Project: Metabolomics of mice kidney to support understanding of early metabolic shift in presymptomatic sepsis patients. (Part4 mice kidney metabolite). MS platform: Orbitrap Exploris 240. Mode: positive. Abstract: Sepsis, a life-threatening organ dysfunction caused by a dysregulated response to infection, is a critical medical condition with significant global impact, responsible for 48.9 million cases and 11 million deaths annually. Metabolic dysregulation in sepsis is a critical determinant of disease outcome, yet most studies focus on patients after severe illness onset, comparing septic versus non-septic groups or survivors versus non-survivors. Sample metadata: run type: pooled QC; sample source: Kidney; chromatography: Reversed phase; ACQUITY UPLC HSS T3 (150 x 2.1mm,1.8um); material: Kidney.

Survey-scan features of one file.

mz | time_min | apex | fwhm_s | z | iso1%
307.248 | 8.36 | 2.4e5 | 5 | - | -
744.453 | 8.37 | 2.1e6 | 3 | 1 | 39
788.480 | 8.37 | 1.7e6 | 4 | 1 | 50
231.159 | 8.37 | 1.5e6 | 3 | - | -
175.096 | 8.37 | 8.2e5 | 3 | - | -
403.257 | 8.37 | 7.3e5 | 3 | 2 | 53
101.023 | 8.37 | 4.7e5 | 3 | - | -
211.169 | 8.37 | 4.6e5 | 9 | - | -
119.034 | 8.37 | 4.4e5 | 3 | - | -
269.173 | 8.37 | 3.5e5 | 3 | - | -
253.141 | 8.37 | 2.8e5 | 3 | - | -
392.243 | 8.37 | 2.5e5 | 3 | - | -
656.401 | 8.38 | 2.0e6 | 3 | 1 | 39
700.427 | 8.38 | 2.0e6 | 3 | 1 | 47
612.375 | 8.38 | 1.6e6 | 4 | 1 | 36
568.348 | 8.38 | 1.4e6 | 3 | 1 | 29
524.322 | 8.38 | 9.5e5 | 3 | 1 | 30
480.296 | 8.38 | 7.2e5 | 3 | - | -
436.270 | 8.38 | 4.5e5 | 3 | - | -
309.206 | 8.39 | 1.7e6 | 3 | - | -
189.073 | 8.40 | 1.6e6 | 81 | - | -
367.257 | 8.40 | 3.5e5 | 3 | - | -
330.227 | 8.42 | 2.9e5 | 3 | - | -
86.060 | 8.43 | 2.7e5 | 4 | - | -
296.222 | 8.43 | 2.5e5 | 3 | - | -
239.164 | 8.44 | 1.7e6 | 3 | 1 | 14
205.159 | 8.44 | 7.7e5 | 3 | - | -
183.102 | 8.44 | 5.0e5 | 4 | - | -
256.191 | 8.44 | 4.4e5 | 3 | - | -
135.080 | 8.44 | 3.7e5 | 4 | - | -
198.185 | 8.45 | 1.1e6 | 3 | - | -
310.201 | 8.45 | 7.2e5 | 3 | 1 | 20
368.301 | 8.45 | 3.8e5 | 3 | - | -
301.249 | 8.46 | 5.5e5 | 3 | - | -
291.196 | 8.47 | 1.1e6 | 3 | - | -
331.188 | 8.47 | 9.6e5 | 3 | 1 | 22
165.055 | 8.47 | 4.3e5 | 3 | - | -
253.143 | 8.47 | 3.1e5 | 4 | - | -
365.278 | 8.49 | 7.7e5 | 3 | - | -
240.232 | 8.49 | 3.7e5 | 3 | - | -
186.185 | 8.50 | 3.3e5 | 4 | - | -
203.107 | 8.51 | 1.8e6 | 3 | 1 | 13
221.117 | 8.51 | 1.2e6 | 5 | 1 | 16
280.248 | 8.51 | 8.0e5 | 4 | - | -
238.144 | 8.51 | 6.1e5 | 3 | - | -
263.222 | 8.51 | 5.3e5 | 4 | - | -
294.206 | 8.51 | 4.0e5 | 3 | - | -
315.136 | 8.51 | 4.0e5 | 3 | - | -
320.243 | 8.53 | 3.9e5 | 7 | - | -
230.211 | 8.54 | 3.5e5 | 4 | - | -
253.214 | 8.55 | 2.7e5 | 5 | - | -
256.300 | 8.60 | 8.5e5 | 4 | - | -
235.169 | 8.61 | 1.2e6 | 3 | 1 | 16
297.204 | 8.63 | 6.5e5 | 60 | 1 | 20
247.167 | 8.63 | 2.7e5 | 3 | - | -
267.157 | 8.66 | 8.3e5 | 3 | - | -
189.112 | 8.66 | 6.8e5 | 3 | - | -
87.044 | 8.66 | 6.3e5 | 3 | - | -
129.055 | 8.66 | 5.6e5 | 3 | - | -
101.060 | 8.66 | 3.3e5 | 5 | - | -
698.264 | 8.66 | 3.0e5 | 47 | - | -
315.253 | 8.68 | 2.9e5 | 3 | - | -
337.235 | 8.69 | 5.7e5 | 3 | - | -
279.232 | 8.69 | 5.2e5 | 3 | - | -
382.296 | 8.69 | 5.0e5 | 3 | - | -
297.242 | 8.69 | 4.7e5 | 4 | - | -
332.280 | 8.69 | 4.2e5 | 3 | - | -
353.266 | 8.69 | 3.6e5 | 59 | 1 | 23
315.264 | 8.70 | 8.3e5 | 6 | 1 | 16
682.291 | 8.72 | 5.2e5 | 59 | - | -
288.253 | 8.73 | 3.8e5 | 4 | - | -
314.850 | 8.73 | 3.0e5 | 60 | - | -
279.204 | 8.75 | 3.9e5 | 3 | - | -
163.075 | 8.75 | 3.0e5 | 4 | - | -
212.201 | 8.76 | 5.0e5 | 3 | - | -
219.174 | 8.76 | 4.6e5 | 5 | - | -
98.984 | 8.76 | 3.5e5 | 3 | - | -
177.127 | 8.76 | 3.2e5 | 3 | - | -
211.109 | 8.76 | 3.1e5 | 3 | - | -
161.096 | 8.77 | 5.4e5 | 5 | - | -
660.309 | 8.77 | 3.1e5 | 17 | - | -
758.570 | 8.79 | 1.2e6 | 73 | 1 | 50
444.362 | 8.79 | 1.1e6 | 5 | 1 | 32
513.244 | 8.79 | 7.4e5 | 4 | - | -
613.169 | 8.79 | 5.6e5 | 5 | 1 | 44
503.290 | 8.79 | 5.4e5 | 5 | - | -
474.354 | 8.79 | 4.7e5 | 5 | - | -
782.570 | 8.79 | 4.4e5 | 80 | - | -
901.534 | 8.79 | 3.4e5 | 3 | - | -
635.153 | 8.79 | 2.7e5 | 5 | - | -
174.128 | 8.79 | 2.3e5 | 54 | - | -
333.300 | 8.79 | 2.3e5 | 14 | - | -
467.239 | 8.80 | 1.9e6 | 4 | 1 | 36
91.738 | 8.80 | 1.7e6 | 3 | - | -
540.269 | 8.80 | 1.7e6 | 5 | 1 | 37
93.628 | 8.80 | 1.3e6 | 3 | - | -
94.180 | 8.80 | 1.3e6 | 3 | - | -
824.626 | 8.80 | 1.0e6 | 3 | - | -
93.853 | 8.80 | 9.6e5 | 3 | - | -
413.321 | 8.80 | 8.0e5 | 4 | - | -
213.149 | 8.80 | 7.4e5 | 5 | - | -
657.428 | 8.80 | 7.3e5 | 3 | 2 | 45
646.436 | 8.80 | 7.0e5 | 3 | - | -
846.609 | 8.80 | 6.1e5 | 3 | - | -
107.588 | 8.80 | 4.9e5 | 3 | - | -
341.277 | 8.80 | 3.6e5 | 3 | - | -
499.264 | 8.80 | 3.5e5 | 3 | - | -
308.900 | 8.80 | 2.8e5 | 6 | - | -
905.576 | 8.80 | 2.5e5 | 3 | - | -
879.551 | 8.81 | 1.9e6 | 3 | 1 | 49
315.301 | 8.81 | 1.6e6 | 4 | 1 | 15
203.086 | 8.81 | 1.2e6 | 3 | - | -
412.336 | 8.81 | 7.2e5 | 3 | 1 | 29
316.321 | 8.81 | 6.6e5 | 4 | - | -
868.656 | 8.81 | 6.4e5 | 3 | 1 | 64
581.233 | 8.81 | 5.2e5 | 5 | - | -
509.389 | 8.81 | 5.0e5 | 3 | - | -
427.328 | 8.81 | 4.8e5 | 3 | - | -
457.358 | 8.81 | 4.5e5 | 5 | - | -
394.303 | 8.81 | 4.4e5 | 3 | - | -
874.571 | 8.81 | 3.7e5 | 3 | - | -
673.897 | 8.81 | 3.4e5 | 3 | - | -
869.599 | 8.81 | 3.1e5 | 3 | - | -
783.552 | 8.82 | 1.9e6 | 3 | - | -
451.276 | 8.82 | 1.0e6 | 5 | 1 | 31
267.172 | 8.82 | 4.8e5 | 7 | - | -
497.273 | 8.82 | 4.1e5 | 4 | - | -
257.211 | 8.83 | 1.1e6 | 3 | 1 | 19
366.285 | 8.83 | 8.2e5 | 3 | - | -
349.259 | 8.83 | 6.4e5 | 3 | - | -
248.258 | 8.83 | 6.0e5 | 3 | - | -
482.378 | 8.83 | 2.9e5 | 3 | - | -
310.311 | 8.84 | 1.2e6 | 9 | 1 | 21
239.070 | 8.84 | 3.0e5 | 3 | - | -
335.125 | 8.85 | 1.3e6 | 3 | 1 | 20
387.214 | 8.85 | 5.8e5 | 3 | - | -
163.039 | 8.86 | 1.7e6 | 5 | - | -
195.102 | 8.86 | 6.0e5 | 3 | - | -
265.216 | 8.86 | 5.2e5 | 3 | - | -
351.099 | 8.86 | 3.0e5 | 3 | - | -
266.209 | 8.88 | 1.6e6 | 3 | - | -
332.292 | 8.88 | 3.7e5 | 7 | - | -
223.096 | 8.88 | 3.6e5 | 3 | - | -
269.248 | 8.89 | 5.8e5 | 4 | - | -
361.222 | 8.92 | 1.8e6 | 3 | 1 | 20
383.204 | 8.92 | 9.2e5 | 3 | 1 | 21
129.055 | 8.92 | 6.6e5 | 3 | - | -
281.173 | 8.92 | 4.0e5 | 3 | - | -
203.128 | 8.92 | 3.9e5 | 9 | - | -
143.070 | 8.92 | 3.1e5 | 3 | - | -
378.249 | 8.92 | 2.4e5 | 3 | - | -
223.064 | 8.93 | 1.8e6 | 4 | - | -
222.183 | 8.93 | 1.6e6 | 3 | 1 | 12
167.055 | 8.93 | 1.2e6 | 3 | - | -
371.101 | 8.93 | 1.0e6 | 4 | 1 | 31
298.082 | 8.93 | 7.8e5 | 3 | - | -
299.062 | 8.93 | 6.2e5 | 4 | - | -
299.079 | 8.93 | 5.3e5 | 3 | - | -
411.094 | 8.93 | 5.3e5 | 3 | 1 | 41
181.071 | 8.93 | 3.9e5 | 3 | - | -
149.045 | 8.93 | 3.7e5 | 4 | - | -
163.060 | 8.93 | 3.0e5 | 3 | - | -
317.115 | 8.96 | 4.9e5 | 3 | - | -
579.293 | 8.96 | 2.7e5 | 3 | - | -
233.211 | 8.98 | 5.2e5 | 3 | - | -
181.050 | 8.98 | 4.1e5 | 4 | - | -
359.290 | 8.98 | 2.7e5 | 4 | - | -
332.331 | 8.99 | 2.7e5 | 4 | - | -
129.055 | 9.00 | 4.0e5 | 4 | - | -
399.235 | 9.01 | 7.3e5 | 4 | 1 | 21
277.237 | 9.01 | 3.2e5 | 3 | - | -
217.143 | 9.01 | 3.0e5 | 6 | - | -
359.243 | 9.01 | 2.7e5 | 5 | - | -
271.227 | 9.03 | 1.2e6 | 5 | 1 | 18
285.242 | 9.03 | 7.9e5 | 5 | - | -
292.285 | 9.03 | 6.4e5 | 3 | - | -
293.209 | 9.03 | 2.7e5 | 4 | - | -
399.179 | 9.03 | 2.4e5 | 3 | - | -
275.258 | 9.04 | 6.6e5 | 3 | - | -
355.215 | 9.04 | 3.5e5 | 3 | - | -
275.222 | 9.05 | 6.1e5 | 4 | - | -
233.190 | 9.06 | 1.9e6 | 3 | 1 | 17
191.086 | 9.06 | 1.7e6 | 4 | 1 | 14
397.237 | 9.06 | 6.6e5 | 6 | - | -
719.492 | 9.07 | 7.5e5 | 3 | 1 | 49
392.281 | 9.07 | 5.1e5 | 6 | - | -
357.245 | 9.07 | 4.4e5 | 5 | - | -
316.285 | 9.07 | 3.3e5 | 3 | - | -
316.321 | 9.07 | 2.7e5 | 3 | - | -
380.301 | 9.08 | 1.6e6 | 5 | - | -
381.299 | 9.08 | 3.9e5 | 16 | - | -
375.255 | 9.08 | 3.2e5 | 5 | - | -
415.248 | 9.08 | 2.8e5 | 6 | - | -
406.297 | 9.08 | 2.7e5 | 4 | - | -
835.272 | 9.08 | 2.6e5 | 6 | - | -
321.167 | 9.11 | 6.4e5 | 3 | - | -
87.084 | 9.11 | 2.5e5 | 22 | - | -
200.201 | 9.12 | 1.3e6 | 5 | - | -
297.083 | 9.12 | 7.3e5 | 4 | - | -
299.062 | 9.12 | 3.4e5 | 3 | - | -
592.129 | 9.12 | 2.5e5 | 3 | - | -
363.320 | 9.13 | 6.2e5 | 4 | 1 | 29
421.323 | 9.14 | 6.6e5 | 4 | - | -
163.112 | 9.14 | 2.9e5 | 8 | - | -
787.704 | 9.14 | 2.8e5 | 14 | - | -
423.241 | 9.15 | 5.4e5 | 4 | - | -
467.205 | 9.15 | 2.9e5 | 3 | - | -
445.224 | 9.15 | 2.3e5 | 3 | - | -
336.311 | 9.16 | 1.9e6 | 4 | 1 | 23
443.205 | 9.16 | 1.8e6 | 3 | 1 | 21
421.223 | 9.16 | 1.0e6 | 3 | 1 | 21
416.268 | 9.16 | 9.4e5 | 3 | - | -
319.284 | 9.16 | 8.9e5 | 3 | - | -
459.179 | 9.16 | 7.4e5 | 3 | - | -
746.721 | 9.17 | 8.4e5 | 12 | - | -
247.227 | 9.17 | 8.3e5 | 6 | - | -
255.232 | 9.18 | 3.5e5 | 14 | - | -
675.653 | 9.18 | 2.7e5 | 4 | - | -
709.335 | 9.19 | 8.0e5 | 10 | - | -
326.378 | 9.19 | 4.3e5 | 3 | - | -
675.462 | 9.19 | 4.0e5 | 10 | 3 | 64
675.510 | 9.19 | 3.2e5 | 11 | - | -
698.264 | 9.19 | 2.8e5 | 7 | - | -
484.385 | 9.19 | 2.3e5 | 9 | - | -
291.253 | 9.21 | 1.1e6 | 9 | 1 | 18
352.306 | 9.21 | 5.1e5 | 7 | - | -
308.280 | 9.21 | 5.1e5 | 9 | - | -
789.204 | 9.21 | 3.5e5 | 9 | - | -
440.358 | 9.21 | 2.6e5 | 9 | - | -
273.185 | 9.22 | 1.4e6 | 4 | 1 | 24
746.510 | 9.22 | 9.4e5 | 11 | 1 | 26
709.286 | 9.22 | 7.4e5 | 10 | 1 | 51
709.436 | 9.22 | 6.7e5 | 12 | 1 | 39
335.279 | 9.22 | 4.9e5 | 8 | - | -
747.773 | 9.22 | 3.6e5 | 8 | - | -
789.371 | 9.22 | 3.0e5 | 14 | - | -
711.981 | 9.22 | 2.8e5 | 14 | - | -
709.235 | 9.23 | 7.5e5 | 8 | - | -
788.260 | 9.23 | 6.2e5 | 7 | - | -
834.392 | 9.23 | 5.9e5 | 13 | - | -
789.315 | 9.23 | 4.8e5 | 5 | - | -
747.719 | 9.23 | 4.6e5 | 12 | - | -
396.332 | 9.23 | 3.6e5 | 10 | - | -
415.210 | 9.23 | 3.5e5 | 7 | - | -
945.574 | 9.23 | 2.9e5 | 7 | - | -
746.615 | 9.24 | 1.0e6 | 8 | 1 | 40
834.215 | 9.24 | 1.0e6 | 8 | - | -
787.871 | 9.24 | 9.2e5 | 7 | 3 | 81
746.458 | 9.24 | 8.6e5 | 9 | - | -
886.291 | 9.24 | 6.5e5 | 5 | - | -
746.404 | 9.24 | 6.3e5 | 10 | - | -
746.300 | 9.24 | 4.6e5 | 6 | - | -
675.366 | 9.24 | 3.4e5 | 7 | - | -
789.092 | 9.24 | 3.2e5 | 14 | 3 | 74
790.978 | 9.24 | 3.1e5 | 6 | - | -
747.877 | 9.24 | 3.0e5 | 7 | - | -
300.290 | 9.24 | 2.3e5 | 5 | - | -
746.563 | 9.25 | 1.3e6 | 9 | 1 | 25
487.231 | 9.25 | 1.1e6 | 5 | - | -
465.249 | 9.25 | 1.1e6 | 3 | 1 | 25
709.385 | 9.25 | 9.0e5 | 11 | - | -
834.334 | 9.25 | 8.4e5 | 7 | - | -
746.773 | 9.25 | 7.8e5 | 3 | - | -
363.311 | 9.25 | 7.3e5 | 3 | - | -
834.452 | 9.25 | 7.1e5 | 9 | 1 | 55
886.353 | 9.25 | 6.8e5 | 6 | - | -
886.479 | 9.25 | 5.9e5 | 8 | - | -
746.352 | 9.25 | 5.5e5 | 9 | - | -
789.147 | 9.25 | 5.1e5 | 5 | 3 | 76
886.229 | 9.25 | 4.9e5 | 3 | - | -
788.370 | 9.25 | 4.5e5 | 5 | - | -
945.310 | 9.25 | 4.2e5 | 12 | - | -
503.205 | 9.25 | 4.2e5 | 4 | - | -
385.293 | 9.25 | 4.0e5 | 3 | - | -
834.565 | 9.25 | 4.0e5 | 7 | - | -
709.585 | 9.25 | 3.7e5 | 6 | - | -
837.566 | 9.25 | 3.6e5 | 4 | - | -
837.446 | 9.25 | 3.4e5 | 8 | - | -
945.178 | 9.25 | 3.0e5 | 12 | - | -
946.777 | 9.25 | 2.4e5 | 5 | - | -
359.243 | 9.26 | 1.7e6 | 5 | 1 | 26
292.248 | 9.26 | 1.1e6 | 3 | - | -
788.038 | 9.26 | 1.1e6 | 9 | 1 | 20
394.280 | 9.26 | 1.1e6 | 5 | 1 | 21
746.669 | 9.26 | 9.5e5 | 9 | 1 | 48
709.184 | 9.26 | 8.3e5 | 6 | - | -
834.510 | 9.26 | 8.1e5 | 5 | - | -
709.485 | 9.26 | 7.3e5 | 6 | - | -
787.759 | 9.26 | 6.4e5 | 4 | 3 | 159
787.815 | 9.26 | 6.3e5 | 10 | 3 | 134
789.259 | 9.26 | 5.8e5 | 6 | - | -
675.606 | 9.26 | 5.5e5 | 4 | - | -
791.147 | 9.26 | 4.6e5 | 5 | - | -
886.167 | 9.26 | 4.2e5 | 7 | 2 | 71
109.101 | 9.26 | 4.0e5 | 6 | - | -
318.244 | 9.26 | 4.0e5 | 3 | - | -
201.185 | 9.26 | 3.8e5 | 3 | - | -
95.085 | 9.26 | 3.8e5 | 5 | - | -
323.200 | 9.26 | 3.7e5 | 5 | - | -
749.347 | 9.26 | 3.6e5 | 12 | - | -
749.243 | 9.26 | 3.5e5 | 4 | - | -
301.218 | 9.26 | 3.5e5 | 4 | - | -
886.541 | 9.26 | 3.5e5 | 10 | - | -
372.347 | 9.26 | 3.3e5 | 3 | - | -
749.401 | 9.26 | 3.1e5 | 12 | - | -
886.604 | 9.26 | 2.8e5 | 13 | 1 | 64
945.242 | 9.26 | 2.5e5 | 10 | - | -
81.070 | 9.26 | 2.3e5 | 6 | - | -
787.982 | 9.27 | 1.3e6 | 7 | - | -
834.274 | 9.27 | 9.4e5 | 7 | - | -
787.927 | 9.27 | 9.2e5 | 10 | - | -
834.156 | 9.27 | 6.6e5 | 7 | - | -
886.417 | 9.27 | 5.2e5 | 7 | - | -
945.376 | 9.27 | 5.2e5 | 5 | - | -
709.135 | 9.27 | 4.8e5 | 8 | - | -
306.264 | 9.27 | 3.4e5 | 3 | - | -
709.535 | 9.27 | 3.0e5 | 12 | - | -
746.827 | 9.28 | 5.3e5 | 5 | - | -
788.316 | 9.28 | 4.6e5 | 14 | - | -
835.567 | 9.28 | 3.5e5 | 10 | - | -
310.238 | 9.28 | 3.1e5 | 5 | - | -
712.230 | 9.28 | 2.7e5 | 8 | - | -
191.179 | 9.29 | 9.0e5 | 4 | - | -
268.227 | 9.29 | 8.9e5 | 4 | - | -
233.190 | 9.29 | 3.5e5 | 3 | - | -
709.085 | 9.29 | 3.4e5 | 4 | - | -
835.390 | 9.29 | 2.9e5 | 8 | - | -
834.098 | 9.30 | 5.1e5 | 13 | - | -
945.443 | 9.30 | 2.7e5 | 17 | - | -
373.306 | 9.31 | 5.3e5 | 4 | - | -
531.258 | 9.32 | 5.3e5 | 3 | - | -
429.319 | 9.34 | 5.8e5 | 4 | - | -
387.274 | 9.36 | 5.4e5 | 8 | 1 | 23
548.347 | 9.40 | 1.5e6 | 4 | 1 | 33
422.311 | 9.41 | 1.7e6 | 5 | 1 | 25
405.285 | 9.41 | 8.7e5 | 5 | 1 | 22
344.226 | 9.41 | 3.1e5 | 8 | - | -
271.190 | 9.42 | 4.5e5 | 4 | - | -
293.173 | 9.43 | 2.5e5 | 5 | - | -
341.305 | 9.44 | 7.6e5 | 11 | 1 | 21
376.342 | 9.44 | 7.1e5 | 11 | 1 | 24
397.272 | 9.44 | 5.6e5 | 11 | 1 | 26
697.432 | 9.44 | 4.5e5 | 7 | 2 | 76
719.446 | 9.44 | 3.0e5 | 5 | 2 | 73
371.327 | 9.46 | 1.0e6 | 4 | 1 | 25
393.309 | 9.46 | 2.9e5 | 4 | - | -
592.373 | 9.47 | 1.4e6 | 4 | 1 | 31
675.419 | 9.47 | 6.3e5 | 6 | 2 | 81
653.406 | 9.48 | 8.9e5 | 5 | 2 | 75
615.456 | 9.49 | 2.8e5 | 18 | 2 | 66
631.393 | 9.50 | 1.1e6 | 6 | 2 | 76
609.380 | 9.51 | 1.3e6 | 8 | 2 | 71
556.442 | 9.52 | 1.5e6 | 4 | 1 | 33
636.399 | 9.52 | 1.1e6 | 4 | 1 | 33
587.367 | 9.53 | 1.8e6 | 8 | 2 | 63
616.462 | 9.53 | 2.5e5 | 5 | - | -
403.233 | 9.54 | 2.0e6 | 3 | 1 | 23
565.354 | 9.54 | 1.8e6 | 8 | 2 | 74
425.215 | 9.54 | 1.1e6 | 3 | 1 | 25
107.070 | 9.54 | 1.0e6 | 5 | - | -
258.243 | 9.54 | 8.6e5 | 7 | 1 | 18
269.209 | 9.54 | 3.0e5 | 4 | - | -
264.253 | 9.54 | 2.5e5 | 3 | - | -
680.426 | 9.55 | 9.1e5 | 4 | 1 | 33
329.160 | 9.55 | 8.8e5 | 4 | 1 | 18
600.468 | 9.55 | 7.6e5 | 4 | 1 | 37
280.225 | 9.55 | 2.9e5 | 6 | - | -
528.411 | 9.55 | 2.6e5 | 4 | - | -
572.437 | 9.55 | 2.5e5 | 4 | - | -
361.222 | 9.55 | 2.4e5 | 4 | - | -
484.384 | 9.57 | 2.9e5 | 4 | - | -
291.253 | 9.58 | 9.2e5 | 4 | 1 | 15
308.280 | 9.58 | 3.8e5 | 5 | - | -
440.358 | 9.58 | 3.3e5 | 4 | - | -
352.306 | 9.58 | 2.8e5 | 4 | - | -
499.314 | 9.59 | 2.0e6 | 9 | 2 | 60
284.331 | 9.59 | 6.2e5 | 6 | 1 | 24
494.324 | 9.59 | 4.6e5 | 4 | - | -
396.332 | 9.59 | 2.7e5 | 4 | - | -
335.279 | 9.59 | 2.6e5 | 5 | - | -
477.301 | 9.60 | 1.6e6 | 9 | 2 | 54
936.569 | 9.60 | 5.3e5 | 7 | 1 | 50
724.452 | 9.60 | 5.1e5 | 4 | 1 | 36
644.494 | 9.60 | 2.3e5 | 4 | - | -
455.288 | 9.61 | 1.0e6 | 9 | 2 | 49
892.542 | 9.61 | 7.4e5 | 9 | 1 | 54
330.337 | 9.61 | 6.1e5 | 4 | 1 | 27
285.206 | 9.62 | 1.4e6 | 4 | 1 | 19
433.275 | 9.62 | 4.0e5 | 9 | 2 | 57
250.178 | 9.62 | 2.8e5 | 5 | - | -
341.173 | 9.62 | 2.7e5 | 5 | - | -
848.516 | 9.63 | 1.1e6 | 9 | 1 | 52
387.274 | 9.64 | 2.4e5 | 5 | - | -
804.490 | 9.65 | 1.3e6 | 9 | 1 | 49
422.311 | 9.65 | 1.0e6 | 5 | 1 | 26
375.290 | 9.65 | 3.3e5 | 4 | 2 | 36
760.464 | 9.66 | 1.4e6 | 9 | 1 | 47
405.285 | 9.66 | 9.0e5 | 5 | 1 | 22
203.128 | 9.67 | 1.7e6 | 3 | 1 | 11
217.143 | 9.67 | 1.6e6 | 5 | 1 | 12
